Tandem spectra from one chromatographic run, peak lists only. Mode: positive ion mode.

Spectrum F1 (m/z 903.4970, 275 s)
VS (>50%): 903.499
S (15-50%): 441.267 / 477.267 / 588.335
M (4-15%): 185.163 / 213.158 / 342.202 / 478.279 / 589.341 / 634.371 / 797.420 / 843.969 / 856.320 / 893.989

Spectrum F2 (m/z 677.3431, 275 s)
VS (>50%): 643.411
S (15-50%): 86.095 / 129.101 / 186.122 / 228.133 / 229.121 / 303.201 / 342.203 / 619.870 / 644.418 / 675.402 / 677.343
M (4-15%): 246.181 / 675.068

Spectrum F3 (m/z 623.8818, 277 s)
VS (>50%): 187.143 / 622.028
S (15-50%): 215.139
M (4-15%): 86.094 / 129.104 / 157.095 / 302.170 / 357.172 / 414.300 / 548.595 / 569.336 / 619.140 / 619.613 / 623.880

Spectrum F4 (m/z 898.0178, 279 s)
VS (>50%): 898.019
M (4-15%): 200.134 / 231.171 / 359.294 / 455.277 / 477.279 / 530.356 / 583.386 / 727.967 / 768.821 / 804.454 / 813.357 / 834.974 / 840.694

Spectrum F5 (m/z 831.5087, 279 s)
VS (>50%): 831.503
S (15-50%): 187.138 / 215.133 / 229.155
M (4-15%): 201.128 / 208.069 / 329.218 / 438.227 / 665.185 / 719.339 / 749.753 / 783.740 / 825.823 / 825.904

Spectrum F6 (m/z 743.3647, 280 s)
VS (>50%): 743.362
S (15-50%): 246.087 / 333.119 / 463.164 / 480.192 / 564.313 / 734.348
M (4-15%): 417.244 / 435.163 / 462.177 / 565.313 / 677.392 / 733.858 / 735.346

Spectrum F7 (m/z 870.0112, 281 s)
VS (>50%): 870.007
S (15-50%): 455.289 / 804.453
M (4-15%): 415.237 / 427.283 / 512.264 / 633.846 / 738.920 / 758.190 / 773.319 / 805.412 / 811.010 / 839.488 / 867.488

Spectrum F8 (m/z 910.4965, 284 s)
VS (>50%): 229.155 / 486.232 / 682.344
S (15-50%): 169.131 / 425.275 / 458.238 / 487.227 / 583.295 / 654.351 / 683.354
M (4-15%): 373.151 / 459.238 / 655.370 / 910.495

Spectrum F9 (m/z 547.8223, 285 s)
VS (>50%): 229.152
S (15-50%): 173.127
M (4-15%): 136.075 / 140.064 / 170.096 / 199.106 / 230.157 / 344.202 / 382.261 / 476.739 / 492.028 / 516.675 / 526.982 / 527.179

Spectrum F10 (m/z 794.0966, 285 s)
VS (>50%): 407.736 / 489.771 / 645.340 / 701.877 / 702.383 / 783.421
S (15-50%): 136.073 / 233.150 / 489.265 / 605.559 / 702.876 / 783.915 / 784.419 / 794.104

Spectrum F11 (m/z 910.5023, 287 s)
VS (>50%): 169.133 / 229.154 / 458.239 / 486.232 / 682.356
S (15-50%): 373.150 / 425.276 / 487.237 / 583.284 / 654.359 / 655.360 / 683.357
M (4-15%): 426.278 / 459.242

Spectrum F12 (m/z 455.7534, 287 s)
VS (>50%): 229.154
S (15-50%): 169.131 / 231.109 / 259.107 / 316.128 / 373.151
M (4-15%): 120.079 / 203.114 / 230.155 / 232.114 / 310.211 / 325.183 / 345.163 / 424.253

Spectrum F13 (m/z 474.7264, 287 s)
VS (>50%): 346.654 / 418.182 / 474.727
S (15-50%): 347.158 / 418.684
M (4-15%): 305.137 / 345.680 / 347.670 / 361.150 / 362.700 / 370.158 / 409.179 / 434.206 / 461.191

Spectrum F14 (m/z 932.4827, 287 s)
VS (>50%): 932.485
M (4-15%): 215.135
W (<4%): 171.145 / 474.763 / 596.660 / 627.830 / 683.359 / 684.366 / 685.347 / 692.335 / 883.345 / 922.057 / 928.914 / 929.850

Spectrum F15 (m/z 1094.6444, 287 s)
VS (>50%): 1094.640
M (4-15%): 229.152 / 274.086 / 366.138 / 439.294 / 496.311 / 721.344 / 820.438 / 866.485 / 867.507 / 961.054 / 1008.990 / 1045.772 / 1090.074

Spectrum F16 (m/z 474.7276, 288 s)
VS (>50%): 346.656 / 418.183 / 418.685 / 474.724
S (15-50%): 347.155
M (4-15%): 229.154 / 297.122 / 311.125 / 347.657 / 348.166 / 363.175 / 409.175 / 419.186 / 466.221

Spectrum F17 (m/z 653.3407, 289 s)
VS (>50%): 359.173 / 442.264 / 472.257 / 571.324
S (15-50%): 231.167 / 246.093 / 325.189 / 341.217 / 443.266 / 455.231 / 458.241 / 509.276 / 526.297 / 543.328

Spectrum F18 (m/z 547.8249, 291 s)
VS (>50%): 229.154
M (4-15%): 173.128 / 183.148 / 201.124 / 230.157 / 373.177 / 468.241 / 496.314

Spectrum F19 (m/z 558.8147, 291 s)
VS (>50%): 229.153
S (15-50%): 201.124 / 230.157
M (4-15%): 143.078 / 202.121 / 279.135 / 348.911 / 369.978 / 373.182 / 383.184 / 423.255 / 431.269 / 557.303 / 558.816

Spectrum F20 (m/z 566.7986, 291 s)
VS (>50%): 566.797
S (15-50%): 510.762
M (4-15%): 173.130 / 229.151 / 410.195 / 495.899 / 510.253 / 543.807 / 551.800 / 554.908 / 565.006
W (<4%): 215.075 / 541.800 / 557.787

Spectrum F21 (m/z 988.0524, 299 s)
VS (>50%): 274.091 / 988.062
S (15-50%): 136.078 / 186.077 / 204.081 / 215.138 / 366.131 / 728.686 / 813.419 / 848.127 / 861.461 / 870.918 / 949.933 / 985.510

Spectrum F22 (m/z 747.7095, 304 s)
VS (>50%): 246.090 / 747.709
S (15-50%): 104.052 / 202.083 / 229.064 / 247.097 / 333.116 / 480.193 / 660.349 / 703.372 / 741.699 / 742.033
M (4-15%): 463.191 / 660.866

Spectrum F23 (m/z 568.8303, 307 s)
VS (>50%): 229.152
S (15-50%): 225.125 / 243.138 / 438.269 / 528.297
M (4-15%): 86.095 / 110.071 / 244.141 / 328.225 / 357.212 / 528.260 / 535.375 / 545.235 / 550.759

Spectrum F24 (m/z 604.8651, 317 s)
VS (>50%): 229.154
S (15-50%): 483.324
M (4-15%): 200.137 / 228.133 / 230.156 / 284.195 / 313.217 / 341.216 / 357.179 / 370.246 / 398.237 / 466.299 / 470.255 / 511.321

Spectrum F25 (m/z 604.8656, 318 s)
VS (>50%): 229.153
S (15-50%): 228.133
M (4-15%): 86.096 / 230.155 / 341.215 / 342.241 / 357.173 / 358.182 / 398.239 / 442.265 / 466.309 / 470.259 / 483.331 / 511.325

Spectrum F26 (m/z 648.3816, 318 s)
VS (>50%): 229.154
S (15-50%): 230.158
M (4-15%): 244.087 / 255.934 / 269.159 / 315.162 / 401.255 / 467.256 / 568.973 / 570.360 / 598.352 / 599.350 / 637.633 / 646.320

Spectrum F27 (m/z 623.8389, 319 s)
VS (>50%): 622.029
M (4-15%): 104.052 / 229.155 / 249.124 / 336.745 / 355.200 / 376.916 / 457.173 / 458.178 / 460.914 / 495.773 / 558.308 / 567.806 / 621.859

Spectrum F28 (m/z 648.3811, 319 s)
VS (>50%): 229.153
S (15-50%): 315.167 / 342.235 / 598.354
M (4-15%): 202.080 / 230.152 / 284.190 / 287.168 / 357.184 / 384.234 / 470.254 / 486.271 / 528.556 / 640.361

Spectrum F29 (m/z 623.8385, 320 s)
VS (>50%): 622.026
S (15-50%): 623.837
M (4-15%): 86.098 / 92.058 / 118.094 / 120.079 / 187.145 / 203.100 / 219.167 / 276.140 / 405.901 / 524.952 / 567.298 / 620.011

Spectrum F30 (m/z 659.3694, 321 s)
VS (>50%): 229.154
S (15-50%): 230.155 / 315.161 / 428.240 / 659.377
M (4-15%): 287.174 / 501.002 / 531.308 / 537.292 / 579.577 / 599.913 / 608.306 / 617.128 / 626.846

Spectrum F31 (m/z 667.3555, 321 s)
VS (>50%): 667.350
M (4-15%): 183.150 / 231.143 / 265.124 / 287.134 / 339.224 / 425.684 / 481.295 / 524.800 / 558.307 / 569.830 / 629.652 / 637.338 / 655.270

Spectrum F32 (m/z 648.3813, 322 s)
VS (>50%): 229.154
S (15-50%): 230.157
M (4-15%): 202.082 / 287.169 / 315.165 / 357.175 / 428.254 / 467.262 / 470.264 / 485.278 / 570.360 / 598.357 / 599.356 / 640.365

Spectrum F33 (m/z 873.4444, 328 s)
VS (>50%): 871.434 / 871.770
S (15-50%): 260.103 / 373.191
M (4-15%): 127.088 / 175.088 / 345.193 / 618.272 / 663.554 / 774.416 / 805.072 / 865.432 / 865.769 / 866.102

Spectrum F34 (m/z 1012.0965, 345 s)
VS (>50%): 1012.095
S (15-50%): 457.270
M (4-15%): 340.189 / 458.279 / 954.561
W (<4%): 229.150 / 283.130 / 593.402 / 766.942 / 850.436 / 899.729 / 917.275 / 944.643 / 1002.018

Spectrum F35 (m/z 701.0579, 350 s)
VS (>50%): 229.154
S (15-50%): 339.286
M (4-15%): 132.102 / 184.077 / 245.074 / 342.232 / 358.189 / 428.254 / 438.294 / 549.303 / 568.303 / 640.375 / 667.055 / 687.716

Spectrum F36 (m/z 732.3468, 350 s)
VS (>50%): 184.072
S (15-50%): 86.095 / 123.114 / 229.118 / 231.093 / 337.274 / 339.285 / 392.286 / 425.213 / 437.203 / 512.240 / 550.794 / 605.758 / 659.312

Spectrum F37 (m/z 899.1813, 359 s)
VS (>50%): 229.153
M (4-15%): 230.155 / 315.162 / 342.240 / 357.178 / 585.324 / 641.365 / 811.495 / 848.964 / 849.474 / 868.506 / 890.500 / 893.508 / 894.503

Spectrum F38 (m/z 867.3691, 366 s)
VS (>50%): 453.166
S (15-50%): 454.171
M (4-15%): 187.140 / 455.170

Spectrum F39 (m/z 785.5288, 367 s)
VS (>50%): 268.262
S (15-50%): 184.072 / 269.265 / 371.327
M (4-15%): 437.193 / 603.537 / 605.550

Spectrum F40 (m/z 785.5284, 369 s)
VS (>50%): 184.072 / 268.262 / 371.325
S (15-50%): 269.264 / 437.192 / 603.532 / 604.542 / 605.564
M (4-15%): 185.087 / 242.144 / 339.291 / 341.304 / 372.328 / 372.360

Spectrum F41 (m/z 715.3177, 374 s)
VS (>50%): 715.314
S (15-50%): 437.191
M (4-15%): 132.104 / 184.072 / 337.263 / 339.281 / 339.307 / 361.270 / 485.232 / 541.119 / 577.516 / 659.319 / 676.832 / 687.652

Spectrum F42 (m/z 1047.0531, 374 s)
VS (>50%): 283.129 / 414.169
S (15-50%): 136.079 / 284.131 / 513.234
M (4-15%): 267.115 / 285.133 / 296.110 / 437.197 / 756.414 / 975.278 / 1015.791 / 1016.287 / 1041.544

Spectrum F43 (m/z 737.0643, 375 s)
VS (>50%): 184.074
S (15-50%): 595.827 / 669.355 / 734.572
M (4-15%): 185.078 / 249.158 / 277.154 / 314.145 / 419.242 / 437.193 / 498.280 / 518.295 / 628.306 / 725.884

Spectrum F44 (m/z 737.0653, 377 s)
VS (>50%): 184.072
M (4-15%): 186.082 / 277.153 / 314.144 / 332.152 / 516.279 / 518.282 / 632.376 / 638.698 / 669.358 / 670.843 / 726.890 / 734.572 / 734.680

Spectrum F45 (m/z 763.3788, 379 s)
VS (>50%): 184.072
S (15-50%): 101.072 / 136.074 / 187.144 / 215.134 / 343.195 / 577.524 / 760.573 / 761.581
M (4-15%): 216.139 / 471.449 / 705.629 / 710.110 / 759.578

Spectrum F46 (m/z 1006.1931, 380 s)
VS (>50%): 283.127 / 414.167
S (15-50%): 284.130 / 415.173 / 513.235 / 964.829 / 965.173 / 1004.519
M (4-15%): 136.073 / 295.111 / 701.298 / 866.801 / 867.142 / 964.513

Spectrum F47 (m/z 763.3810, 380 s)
VS (>50%): 184.072 / 187.141
S (15-50%): 215.140 / 577.523 / 578.529 / 760.578
M (4-15%): 339.290 / 388.122 / 495.332 / 685.720 / 747.479 / 759.581 / 760.644 / 761.585

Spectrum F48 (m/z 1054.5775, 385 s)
VS (>50%): 358.171
S (15-50%): 359.173 / 471.255
M (4-15%): 147.112 / 341.140 / 384.988 / 471.322 / 668.523 / 754.922 / 784.863 / 792.373 / 949.673 / 997.580 / 1054.582

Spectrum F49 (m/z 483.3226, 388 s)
VS (>50%): 184.073
S (15-50%): 339.286
M (4-15%): 104.106 / 121.099 / 124.999 / 149.135 / 185.077 / 265.254 / 299.252 / 307.143 / 308.294 / 340.286 / 341.305 / 464.316

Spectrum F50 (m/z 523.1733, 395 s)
VS (>50%): 184.075 / 523.175
S (15-50%): 185.073 / 339.288
M (4-15%): 105.120 / 124.999 / 293.154 / 311.167 / 333.169 / 351.179 / 457.175 / 476.195 / 503.174 / 521.341

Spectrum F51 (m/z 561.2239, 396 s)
VS (>50%): 275.143 / 293.153
S (15-50%): 121.064 / 171.079 / 179.086 / 205.064 / 251.139 / 265.157 / 276.144 / 294.160 / 295.148 / 313.158 / 333.167 / 523.175

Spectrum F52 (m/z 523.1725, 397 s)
VS (>50%): 184.075 / 523.172
S (15-50%): 339.290
M (4-15%): 81.069 / 124.998 / 185.075 / 186.076 / 275.141 / 337.279 / 345.176 / 369.122 / 457.166 / 457.188 / 475.193

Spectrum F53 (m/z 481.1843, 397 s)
VS (>50%): 339.288
S (15-50%): 205.063 / 275.142 / 293.153 / 340.295
M (4-15%): 109.099 / 121.099 / 125.092 / 135.115 / 145.068 / 247.240 / 265.256 / 308.292 / 313.154

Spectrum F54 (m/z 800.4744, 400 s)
VS (>50%): 282.278
S (15-50%): 283.281 / 300.289
M (4-15%): 184.072 / 252.267

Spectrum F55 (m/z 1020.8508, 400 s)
VS (>50%): 523.173
S (15-50%): 524.175
M (4-15%): 525.174 / 541.182

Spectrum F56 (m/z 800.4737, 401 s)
VS (>50%): 282.278
S (15-50%): 283.282 / 300.288
M (4-15%): 184.072 / 301.290

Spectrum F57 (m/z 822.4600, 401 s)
VS (>50%): 322.270
S (15-50%): 184.072
M (4-15%): 140.059 / 268.132 / 282.282 / 285.202 / 434.259 / 472.787 / 479.219 / 537.148 / 579.833 / 633.596 / 713.903 / 740.156

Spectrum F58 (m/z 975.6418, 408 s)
VS (>50%): 496.339
S (15-50%): 497.344
M (4-15%): 104.105 / 479.324 / 496.402 / 498.350 / 518.318

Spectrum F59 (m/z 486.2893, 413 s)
VS (>50%): 313.272
S (15-50%): 314.276
M (4-15%): 98.982 / 104.104 / 105.109 / 155.010 / 184.070 / 240.239

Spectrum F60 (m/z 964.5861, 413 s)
VS (>50%): 480.307 / 482.359
S (15-50%): 481.311 / 483.364
M (4-15%): 339.289 / 340.287 / 419.271 / 462.300 / 463.293 / 464.220 / 484.373 / 523.368 / 544.333 / 833.852

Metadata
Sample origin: Homo sapiens
Mass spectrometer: maXis
Preparation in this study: Sputum extracted with ethyl acetate then methanol, diluted in methanol with ampicillin internal standard; Bruker maXis Impact II LC-MS/MS, Kinetex C18 UPLC column, 14 min water-acetonitrile gradient.
This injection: clinical group: cystic fibrosis; material: sputum; method: Bruker maXis Impact II, C18 reversed-phase LC-MS/MS; extract: ethyl acetate and methanol
Title: Longitudinal CF Sputum Samples
Repository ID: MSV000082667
